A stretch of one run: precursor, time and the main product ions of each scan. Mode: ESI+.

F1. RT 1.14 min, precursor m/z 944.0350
[
picco 625.8006 int. 100
picco 208.1471 int. 90
picco 737.0764 int. 85
picco 288.9916 int. 64
picco 715.1071 int. 64
picco 408.0346 int. 59
picco 816.9303 int. 59
picco 780.9661 int. 57
picco 157.0827 int. 55
picco 561.9485 int. 54
picco 771.1259 int. 52
picco 587.2054 int. 48
picco 469.9177 int. 46
picco 839.0680 int. 46
picco 934.8694 int. 46
picco 938.0788 int. 46
picco 713.8092 int. 45
picco 890.8953 int. 45
picco 941.9898 int. 45
picco 930.9063 int. 43
picco 294.8569 int. 41
picco 734.9600 int. 39
picco 821.8578 int. 39
picco 860.1530 int. 39
picco 493.9175 int. 36
picco 762.8698 int. 33
picco 853.2505 int. 29
picco 169.1639 int. 23
picco 631.4138 int. 22
picco 632.5093 int. 20
picco 866.0110 int. 16
picco 632.6094 int. 9
]

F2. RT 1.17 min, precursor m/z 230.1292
[
picco 183.1141 int. 100
picco 211.1101 int. 61
picco 158.9539 int. 44
picco 147.0084 int. 43
picco 228.1706 int. 43
picco 128.9524 int. 42
picco 181.9824 int. 41
picco 116.0713 int. 40
picco 188.0510 int. 39
picco 213.1844 int. 39
picco 123.0426 int. 39
picco 191.9655 int. 39
picco 184.1188 int. 37
picco 131.1178 int. 35
picco 228.0871 int. 35
picco 189.9607 int. 34
picco 112.9137 int. 29
picco 209.0553 int. 28
picco 181.1324 int. 27
picco 163.9325 int. 26
picco 185.1125 int. 26
picco 118.9449 int. 24
picco 158.0619 int. 13
picco 220.0969 int. 13
picco 116.1380 int. 9
]

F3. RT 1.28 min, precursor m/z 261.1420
[
picco 150.0596 int. 100
picco 226.1222 int. 100
picco 143.1089 int. 88
picco 198.1411 int. 78
picco 146.9964 int. 71
picco 133.1079 int. 66
picco 160.9675 int. 66
picco 128.0709 int. 59
picco 107.0250 int. 50
picco 215.1387 int. 26
picco 252.9604 int. 26
]

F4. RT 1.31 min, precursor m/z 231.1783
[
picco 229.1223 int. 100
picco 183.1137 int. 80
picco 121.9084 int. 39
picco 138.8674 int. 37
picco 128.9868 int. 36
picco 213.1496 int. 34
picco 229.0251 int. 32
picco 188.0265 int. 31
picco 184.1157 int. 31
picco 171.0300 int. 29
picco 228.7602 int. 29
picco 229.1546 int. 29
picco 216.0122 int. 28
picco 89.9422 int. 26
picco 115.9365 int. 26
picco 171.9969 int. 26
picco 205.0607 int. 26
picco 95.8842 int. 23
picco 211.0975 int. 23
picco 190.0403 int. 21
picco 125.0974 int. 19
picco 197.2037 int. 16
picco 169.9983 int. 16
picco 192.9732 int. 14
picco 108.9523 int. 8
picco 229.0944 int. 6
]

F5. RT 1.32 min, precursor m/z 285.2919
[
picco 207.2094 int. 100
picco 213.1874 int. 100
picco 193.1198 int. 88
picco 283.1118 int. 88
picco 173.0582 int. 86
picco 250.0757 int. 84
picco 113.1316 int. 80
picco 275.9617 int. 78
picco 151.1439 int. 73
picco 265.2637 int. 65
picco 226.2239 int. 55
picco 245.0222 int. 43
picco 271.0054 int. 41
picco 206.1823 int. 35
picco 215.1883 int. 20
]

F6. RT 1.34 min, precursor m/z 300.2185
[
picco 258.2610 int. 100
picco 257.2461 int. 86
picco 274.1596 int. 61
picco 237.1829 int. 58
picco 283.1720 int. 54
picco 275.2480 int. 51
picco 266.2207 int. 47
picco 211.0282 int. 44
picco 257.9924 int. 44
picco 225.0760 int. 41
picco 208.9260 int. 40
picco 283.1989 int. 38
picco 205.1862 int. 35
picco 281.2531 int. 33
picco 183.1117 int. 27
picco 298.1466 int. 23
picco 241.1160 int. 21
picco 189.0130 int. 10
]

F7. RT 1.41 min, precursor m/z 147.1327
[
picco 129.1202 int. 100
picco 145.0845 int. 80
picco 129.9469 int. 73
picco 132.0035 int. 69
picco 116.9694 int. 65
picco 129.0343 int. 18
]

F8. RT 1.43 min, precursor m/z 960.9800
[
picco 960.9739 int. 100
picco 406.4042 int. 65
picco 571.4518 int. 57
picco 883.5746 int. 55
picco 957.9953 int. 52
picco 705.5390 int. 51
picco 875.0769 int. 46
picco 642.6194 int. 45
picco 807.5834 int. 45
picco 912.7980 int. 44
picco 629.9844 int. 43
picco 902.9822 int. 43
picco 941.5013 int. 41
picco 940.8725 int. 40
picco 925.1168 int. 35
picco 753.9367 int. 34
picco 804.7864 int. 34
picco 958.1282 int. 32
picco 886.8193 int. 30
picco 704.1072 int. 27
picco 738.6765 int. 23
picco 923.0418 int. 21
picco 953.9440 int. 18
picco 524.5093 int. 6
]

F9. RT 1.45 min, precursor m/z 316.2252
[
picco 144.0270 int. 100
picco 231.0596 int. 92
picco 123.0802 int. 82
picco 227.0029 int. 71
picco 212.0789 int. 68
picco 253.0744 int. 65
picco 116.0223 int. 60
picco 229.0012 int. 60
picco 227.9994 int. 58
picco 254.9393 int. 56
picco 314.1663 int. 56
picco 209.1044 int. 48
picco 301.1195 int. 44
picco 193.2250 int. 31
picco 292.7081 int. 10
]

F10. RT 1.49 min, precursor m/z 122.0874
[
picco 104.0666 int. 100
picco 106.0657 int. 71
]

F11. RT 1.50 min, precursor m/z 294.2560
[
picco 160.1360 int. 100
picco 124.0490 int. 26
picco 151.0387 int. 24
picco 144.9958 int. 22
picco 212.1976 int. 22
picco 110.0581 int. 21
picco 255.2284 int. 21
picco 161.1340 int. 21
picco 148.0478 int. 20
picco 152.9671 int. 18
picco 187.0644 int. 18
picco 182.0790 int. 18
picco 223.0503 int. 15
picco 252.9729 int. 15
picco 161.0204 int. 14
picco 139.0410 int. 11
picco 162.8006 int. 8
]

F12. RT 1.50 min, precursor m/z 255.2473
[
picco 239.1440 int. 100
picco 213.1234 int. 65
picco 195.0994 int. 61
picco 219.0648 int. 54
picco 252.9571 int. 53
picco 99.0413 int. 48
picco 177.1663 int. 45
picco 194.9966 int. 45
picco 195.9203 int. 44
picco 133.0871 int. 43
picco 197.0081 int. 42
picco 235.2132 int. 41
picco 219.2093 int. 39
picco 180.8780 int. 38
picco 253.1692 int. 34
picco 185.9854 int. 29
picco 207.0002 int. 22
picco 187.1760 int. 21
picco 151.1145 int. 17
picco 239.1667 int. 17
]

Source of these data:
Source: Homo sapiens
Mass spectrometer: maXis
Preparation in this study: Moist swabs (50% ethanol), extracted in ethanol-water (1:1); reverse-phase C18 LC, ESI positive, Bruker maXis Impact MS/MS.
Clinical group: healthy
Method: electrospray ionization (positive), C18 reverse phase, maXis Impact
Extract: ethanol-water (1:1)
Material: skin swab
Project: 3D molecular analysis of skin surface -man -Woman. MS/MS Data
